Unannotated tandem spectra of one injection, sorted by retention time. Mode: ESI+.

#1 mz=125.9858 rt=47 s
MZ = np.array([110.960, 104.030, 102.968, 84.959, 79.014])
height = np.array([281, 134, 359, 999, 387])

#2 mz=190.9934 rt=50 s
MZ = np.array([190.993, 187.125, 187.059, 174.101, 172.983, 172.097, 169.968, 168.980, 168.006, 167.978, 167.942, 166.980, 166.915, 162.010, 156.976, 149.965, 144.957, 144.935, 143.998, 140.982, 139.984, 138.983, 132.102, 131.956, 130.087, 128.956, 126.945, 125.987, 122.021, 121.969, 120.975, 116.965, 107.925, 105.964, 99.958, 98.957])
height = np.array([61, 112, 119, 56, 70, 99, 78, 172, 117, 999, 81, 141, 56, 119, 45, 195, 60, 89, 103, 99, 130, 87, 67, 83, 119, 85, 85, 74, 89, 72, 90, 61, 123, 110, 89, 56])

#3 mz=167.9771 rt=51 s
MZ = np.array([167.979, 162.000, 153.030, 151.097, 149.963, 148.977, 146.977, 145.005, 144.964, 144.961, 144.001, 140.982, 139.986, 132.072, 126.962, 125.987, 117.970, 116.965, 110.013, 109.944, 98.952, 97.959, 84.960, 81.074, 78.033])
height = np.array([999, 223, 195, 434, 223, 266, 337, 348, 228, 261, 223, 326, 554, 282, 467, 413, 163, 402, 223, 228, 244, 244, 934, 440, 282])

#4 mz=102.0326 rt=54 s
MZ = np.array([97.025, 90.015, 88.022, 87.887, 85.024, 84.959, 82.966, 80.078, 79.960, 79.016])
height = np.array([570, 292, 999, 249, 210, 258, 258, 127, 49, 897])

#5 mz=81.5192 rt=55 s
MZ = np.array([79.074, 79.017])
height = np.array([252, 999])

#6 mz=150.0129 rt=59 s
MZ = np.array([150.014, 137.025, 133.063, 132.005, 131.973, 115.989, 114.970, 87.041, 84.963])
height = np.array([999, 571, 466, 203, 413, 360, 368, 398, 481])

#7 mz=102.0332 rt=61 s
MZ = np.array([100.008, 97.024, 88.020, 79.016])
height = np.array([82, 669, 999, 628])

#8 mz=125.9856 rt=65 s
MZ = np.array([123.842, 115.026, 113.055, 100.030, 84.962])
height = np.array([45, 633, 482, 562, 999])

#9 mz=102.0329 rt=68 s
MZ = np.array([91.071, 91.025, 89.028, 88.022, 84.956, 79.018])
height = np.array([111, 423, 349, 999, 238, 772])

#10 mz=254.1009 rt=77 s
MZ = np.array([248.911, 239.143, 230.259, 230.027, 229.864, 229.075, 219.117, 211.015, 208.932, 195.121, 195.101, 186.943, 185.010, 176.091, 175.042, 173.106, 172.097, 153.124, 148.074, 134.015, 133.084, 87.043])
height = np.array([327, 361, 84, 168, 361, 369, 260, 353, 411, 160, 395, 42, 101, 470, 403, 411, 999, 235, 269, 411, 386, 344])

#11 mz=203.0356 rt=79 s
MZ = np.array([198.137, 188.070, 180.022, 179.005, 178.960, 169.091, 169.029, 163.004, 162.008, 161.973, 159.088, 157.989, 156.175, 143.996, 142.987, 112.881, 101.985, 98.985, 84.958])
height = np.array([721, 999, 255, 488, 544, 655, 777, 333, 555, 710, 555, 488, 633, 500, 688, 55, 655, 577, 278])

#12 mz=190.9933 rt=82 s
MZ = np.array([190.993, 188.990, 177.897, 172.105, 170.905, 169.966, 169.119, 168.978, 167.977, 166.984, 154.972, 150.966, 149.968, 149.932, 144.058, 143.994, 139.984, 136.946, 130.062, 126.963, 125.966, 122.969, 121.968, 118.924, 115.942, 108.933, 101.061, 98.953, 95.089])
height = np.array([72, 77, 46, 97, 52, 76, 45, 188, 999, 91, 111, 146, 211, 72, 82, 173, 225, 66, 92, 42, 76, 128, 59, 54, 113, 59, 99, 45, 134])

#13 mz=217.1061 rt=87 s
MZ = np.array([217.104, 212.954, 211.037, 210.954, 199.129, 197.980, 195.938, 195.051, 194.945, 193.945, 191.010, 184.934, 181.128, 178.014, 176.980, 176.959, 176.027, 175.956, 174.939, 172.092, 171.121, 168.110, 165.974, 157.078, 155.098, 137.100, 133.932, 125.990, 107.082, 99.048, 97.994, 83.106])
height = np.array([999, 239, 258, 425, 277, 232, 264, 239, 271, 90, 284, 470, 232, 342, 329, 213, 290, 309, 284, 335, 103, 193, 213, 329, 219, 297, 258, 400, 77, 245, 354, 32])

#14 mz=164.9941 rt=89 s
MZ = np.array([162.013, 143.992, 143.932, 141.978, 140.984, 135.041, 124.088, 124.034, 107.008, 100.959, 96.960, 87.043, 84.959])
height = np.array([641, 481, 530, 456, 679, 419, 999, 592, 703, 703, 555, 518, 691])

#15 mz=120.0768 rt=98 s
MZ = np.array([113.949, 109.035, 108.016, 106.033, 101.001, 97.991, 97.022, 97.009, 88.025, 84.956, 79.058, 79.019])
height = np.array([469, 391, 487, 434, 356, 999, 217, 504, 660, 374, 78, 660])

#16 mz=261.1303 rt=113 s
MZ = np.array([261.126, 256.909, 237.942, 234.020, 219.019, 210.947, 200.134, 197.007, 186.084, 185.050, 180.000, 178.924, 159.971, 143.999, 143.107, 127.037, 125.092, 97.992, 78.066])
height = np.array([999, 76, 97, 99, 63, 143, 104, 76, 138, 81, 115, 81, 164, 130, 143, 52, 104, 23, 13])

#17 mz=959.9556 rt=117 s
MZ = np.array([959.956, 958.007, 957.991, 922.016, 897.201, 881.212, 858.700, 838.891, 834.021, 816.788, 809.938, 757.564, 748.241, 706.714, 629.607, 601.907, 566.022, 495.665, 448.352, 444.818, 434.438, 428.916, 382.078, 338.093, 254.105, 220.097, 173.074, 97.030])
height = np.array([999, 201, 176, 206, 225, 54, 113, 206, 24, 294, 127, 88, 24, 255, 225, 201, 220, 122, 220, 166, 264, 230, 24, 289, 186, 24, 127, 250])

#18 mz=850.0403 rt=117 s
MZ = np.array([850.044, 809.028, 808.117, 808.012, 789.965, 784.588, 784.203, 779.789, 768.918, 768.008, 747.170, 740.236, 701.728, 690.743, 687.835, 670.309, 639.926, 635.733, 634.350, 597.234, 585.822, 550.983, 543.963, 541.892, 510.923, 507.544, 501.119, 432.940, 432.828, 428.755, 415.338, 374.860, 339.935, 337.947, 317.935, 278.988])
height = np.array([999, 358, 440, 990, 513, 238, 238, 266, 257, 275, 367, 247, 376, 431, 495, 412, 486, 358, 376, 339, 321, 394, 339, 431, 348, 302, 257, 348, 229, 266, 229, 284, 348, 302, 467, 422])

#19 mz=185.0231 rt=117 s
MZ = np.array([185.025, 181.010, 167.108, 166.920, 166.085, 165.999, 162.012, 161.971, 160.966, 159.994, 159.964, 143.994, 143.958, 142.957, 139.964, 130.936, 125.988, 123.110, 117.978, 116.968, 113.964, 109.074, 102.958, 99.964, 98.973, 83.082])
height = np.array([404, 270, 563, 365, 452, 491, 380, 587, 341, 476, 309, 999, 309, 547, 396, 476, 222, 380, 278, 412, 357, 325, 587, 516, 389, 357])

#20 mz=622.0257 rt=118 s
MZ = np.array([622.025, 602.029, 600.542, 559.928, 558.014, 557.404, 540.001, 513.839, 507.303, 491.513, 485.011, 475.986, 465.267, 456.993, 456.025, 446.816, 438.422, 433.974, 393.967, 354.935, 352.023, 336.859, 331.958, 311.951, 290.942, 288.867, 275.902, 269.934, 251.996, 248.981, 231.932, 224.940, 206.975, 204.878, 172.097, 83.020])
height = np.array([999, 174, 198, 193, 222, 304, 212, 174, 212, 188, 338, 164, 164, 193, 309, 145, 169, 188, 159, 208, 299, 217, 328, 150, 294, 159, 159, 164, 372, 232, 328, 212, 333, 203, 222, 222])

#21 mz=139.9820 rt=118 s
MZ = np.array([139.982, 138.043, 129.014, 127.955, 123.077, 121.972, 116.965, 113.030, 112.985, 111.969, 98.951, 97.028, 82.045, 82.023])
height = np.array([999, 184, 112, 96, 149, 143, 666, 168, 134, 149, 218, 134, 34, 143])

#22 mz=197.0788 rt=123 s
MZ = np.array([197.081, 180.956, 179.094, 175.957, 174.967, 172.991, 167.972, 165.109, 165.055, 156.957, 155.991, 155.984, 154.974, 137.020, 135.968, 134.089, 128.015, 118.958])
height = np.array([999, 191, 230, 408, 184, 243, 335, 250, 381, 394, 263, 342, 289, 270, 322, 315, 276, 131])

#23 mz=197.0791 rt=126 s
MZ = np.array([192.984, 179.121, 176.024, 174.973, 172.972, 150.010, 140.963, 137.097, 137.074])
height = np.array([539, 555, 476, 888, 666, 999, 745, 602, 571])

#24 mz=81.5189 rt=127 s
MZ = np.array([79.017])
height = np.array([999])

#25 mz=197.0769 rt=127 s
MZ = np.array([188.967, 179.973, 179.110, 174.991, 172.969, 157.993, 154.964, 153.067, 151.032, 150.102, 138.079, 125.066, 106.995, 106.062, 100.048, 78.024])
height = np.array([597, 65, 441, 999, 532, 688, 856, 778, 584, 571, 389, 506, 649, 519, 726, 597])

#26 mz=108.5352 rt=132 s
MZ = np.array([106.034, 97.986, 97.028, 96.006, 87.005])
height = np.array([876, 911, 754, 88, 999])

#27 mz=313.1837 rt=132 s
MZ = np.array([313.184, 311.049, 297.157, 291.879, 289.926, 289.026, 288.992, 278.822, 273.930, 273.891, 269.186, 269.160, 265.934, 254.901, 245.985, 242.087, 234.899, 234.047, 227.029, 224.076, 223.986, 219.051, 215.052, 210.087, 187.029, 187.007, 183.026, 181.095, 181.044, 152.973, 149.060, 145.091, 101.058, 99.079, 97.073, 89.063])
height = np.array([999, 345, 407, 212, 310, 424, 362, 460, 424, 504, 239, 354, 416, 336, 416, 310, 327, 133, 221, 283, 230, 292, 407, 292, 44, 433, 327, 380, 239, 416, 460, 521, 433, 318, 477, 530])

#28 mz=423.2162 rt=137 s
MZ = np.array([423.220, 415.658, 407.968, 404.110, 403.132, 400.056, 398.209, 393.230, 390.856, 390.196, 386.392, 386.083, 383.793, 383.085, 370.179, 350.741, 337.191, 324.975, 319.976, 319.063, 304.926, 299.971, 294.152, 254.112, 249.116, 247.090, 245.100, 245.078, 212.947, 211.036, 185.079, 183.099, 176.074, 172.953, 161.057, 97.026])
height = np.array([999, 144, 115, 115, 118, 128, 118, 106, 112, 163, 141, 135, 135, 131, 195, 125, 125, 218, 99, 240, 115, 131, 102, 234, 99, 176, 99, 183, 154, 141, 163, 118, 150, 135, 128, 102])

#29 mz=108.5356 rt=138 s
MZ = np.array([99.050, 98.864, 97.986, 97.022, 96.004, 88.022, 87.000])
height = np.array([277, 301, 505, 144, 734, 999, 795])

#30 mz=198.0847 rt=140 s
MZ = np.array([198.082, 187.083, 181.098, 176.067, 174.967, 174.013, 172.099, 167.064, 158.021, 157.080, 154.055, 152.040, 139.980, 133.970, 126.945, 125.079, 125.057, 116.976, 113.979])
height = np.array([999, 178, 169, 201, 135, 149, 172, 172, 123, 138, 144, 158, 103, 164, 112, 129, 152, 146, 37])

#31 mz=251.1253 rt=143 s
MZ = np.array([251.126, 249.293, 245.085, 238.092, 235.092, 233.115, 229.059, 228.996, 227.008, 220.959, 212.087, 212.016, 210.910, 205.126, 204.933, 201.021, 194.080, 193.048, 173.090, 164.036, 158.196, 157.861, 115.996, 114.089, 109.103, 99.984, 81.065])
height = np.array([999, 64, 252, 274, 188, 220, 210, 220, 274, 183, 344, 279, 252, 124, 236, 204, 129, 263, 204, 220, 204, 134, 236, 274, 188, 311, 91])

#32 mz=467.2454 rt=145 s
MZ = np.array([467.246, 464.307, 444.898, 444.190, 441.107, 429.076, 428.710, 424.845, 424.431, 423.203, 414.140, 408.475, 407.940, 391.651, 391.061, 388.987, 379.184, 379.115, 376.668, 366.147, 365.136, 334.208, 314.206, 307.047, 298.067, 290.068, 272.869, 253.095, 252.129, 251.122, 240.078, 204.094, 191.100, 185.085, 166.127, 151.039])
height = np.array([999, 54, 84, 139, 49, 79, 84, 75, 62, 73, 86, 81, 77, 105, 103, 103, 66, 103, 60, 120, 86, 79, 84, 122, 114, 92, 122, 84, 111, 47, 150, 75, 86, 116, 111, 71])

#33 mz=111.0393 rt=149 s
MZ = np.array([106.033, 98.069, 97.028, 88.021, 87.006, 83.049])
height = np.array([742, 171, 785, 842, 999, 728])

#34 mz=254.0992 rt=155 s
MZ = np.array([254.097, 249.955, 239.973, 239.145, 237.105, 231.088, 229.917, 222.169, 222.086, 213.984, 212.008, 204.019, 196.101, 195.119, 195.089, 194.115, 194.083, 190.158, 184.906, 177.006, 174.098, 173.104, 172.098, 169.972, 158.026, 148.075, 139.073, 112.074, 87.042])
height = np.array([999, 88, 53, 160, 78, 78, 67, 123, 82, 77, 60, 107, 62, 103, 62, 77, 63, 65, 82, 53, 97, 82, 862, 47, 83, 70, 82, 83, 133])

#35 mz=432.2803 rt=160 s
MZ = np.array([432.275, 430.173, 418.151, 416.257, 415.256, 415.005, 414.164, 371.224, 371.021, 370.149, 359.037, 351.968, 339.191, 327.199, 315.805, 309.192, 303.103, 302.020, 299.180, 279.092, 276.028, 265.164, 258.137, 255.102, 239.151, 221.169, 221.143, 212.066, 195.122, 177.109, 173.077, 133.084, 127.111, 114.091, 111.119, 89.058])
height = np.array([988, 87, 70, 175, 999, 64, 91, 75, 69, 85, 107, 65, 76, 120, 79, 82, 70, 69, 62, 78, 61, 69, 64, 65, 91, 56, 183, 58, 85, 219, 84, 542, 97, 59, 85, 151])

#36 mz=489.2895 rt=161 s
MZ = np.array([489.287, 487.128, 463.212, 462.194, 452.102, 446.261, 427.275, 427.123, 418.058, 412.128, 402.238, 399.476, 393.467, 384.234, 330.106, 295.166, 269.157, 254.096, 251.155, 236.065, 233.141, 221.141, 215.146, 189.111, 185.082, 177.133, 177.110, 163.100, 151.098, 145.085, 141.098, 134.090, 133.085, 107.090, 101.058, 86.071])
height = np.array([999, 119, 123, 145, 172, 138, 162, 145, 148, 119, 116, 138, 135, 162, 145, 133, 119, 165, 155, 119, 261, 247, 131, 230, 150, 116, 382, 167, 133, 133, 157, 119, 452, 150, 133, 172])

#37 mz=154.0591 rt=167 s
MZ = np.array([154.059, 151.071, 151.038, 142.051, 141.048, 136.026, 135.077, 128.994, 128.035, 127.034, 127.001, 121.043, 116.938, 113.962, 109.104, 101.042, 101.027, 96.057, 95.087, 82.041])
height = np.array([999, 96, 84, 55, 58, 77, 44, 77, 67, 185, 70, 58, 87, 55, 85, 33, 103, 54, 87, 52])

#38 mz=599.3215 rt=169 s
MZ = np.array([599.322, 597.253, 579.430, 567.745, 550.511, 526.129, 467.259, 452.288, 448.444, 431.208, 428.064, 405.204, 402.023, 386.103, 367.129, 357.066, 355.147, 353.158, 311.154, 308.148, 303.172, 283.141, 278.092, 267.120, 266.924, 260.278, 251.133, 250.116, 249.111, 232.108, 220.067, 192.043, 189.090, 187.075, 181.052, 89.067])
height = np.array([999, 25, 27, 36, 24, 27, 29, 27, 27, 25, 29, 29, 29, 26, 25, 29, 29, 26, 28, 30, 25, 25, 25, 94, 32, 25, 29, 76, 380, 26, 27, 33, 28, 40, 33, 28])

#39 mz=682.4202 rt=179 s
MZ = np.array([682.418, 667.395, 666.398, 665.396, 633.085, 629.135, 622.981, 538.594, 531.076, 495.329, 491.536, 481.110, 477.666, 464.073, 432.027, 405.099, 388.165, 378.825, 355.877, 327.216, 303.061, 296.049, 273.981, 215.161, 215.130, 214.837, 207.061, 187.103, 182.049, 181.047, 133.088, 132.074, 127.028, 123.046, 101.062, 84.959])
height = np.array([849, 389, 329, 999, 257, 233, 281, 329, 245, 275, 311, 269, 407, 299, 251, 233, 281, 329, 311, 425, 257, 233, 353, 341, 299, 239, 299, 293, 257, 311, 293, 365, 233, 299, 275, 323])

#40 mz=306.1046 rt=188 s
MZ = np.array([304.118, 289.128, 287.120, 286.006, 280.895, 276.078, 274.943, 272.151, 271.984, 271.089, 271.030, 265.971, 265.103, 265.067, 252.082, 247.083, 247.056, 246.126, 245.064, 243.159, 239.066, 238.087, 237.249, 232.045, 228.100, 226.952, 224.079, 221.119, 220.069, 205.010, 192.987, 169.048, 132.960, 128.106, 97.065])
height = np.array([364, 608, 500, 729, 311, 459, 311, 648, 257, 702, 189, 648, 797, 581, 756, 567, 688, 608, 351, 500, 999, 567, 203, 513, 688, 756, 581, 472, 864, 337, 554, 527, 783, 661, 891])

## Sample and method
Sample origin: Homo sapiens
Acquired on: maXis
Preparation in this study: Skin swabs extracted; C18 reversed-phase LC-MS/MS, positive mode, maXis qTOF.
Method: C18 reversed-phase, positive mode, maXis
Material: skin swab
Data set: Skin of the Hadza - C18-LC-MS/MS Positive Polarity
MassIVE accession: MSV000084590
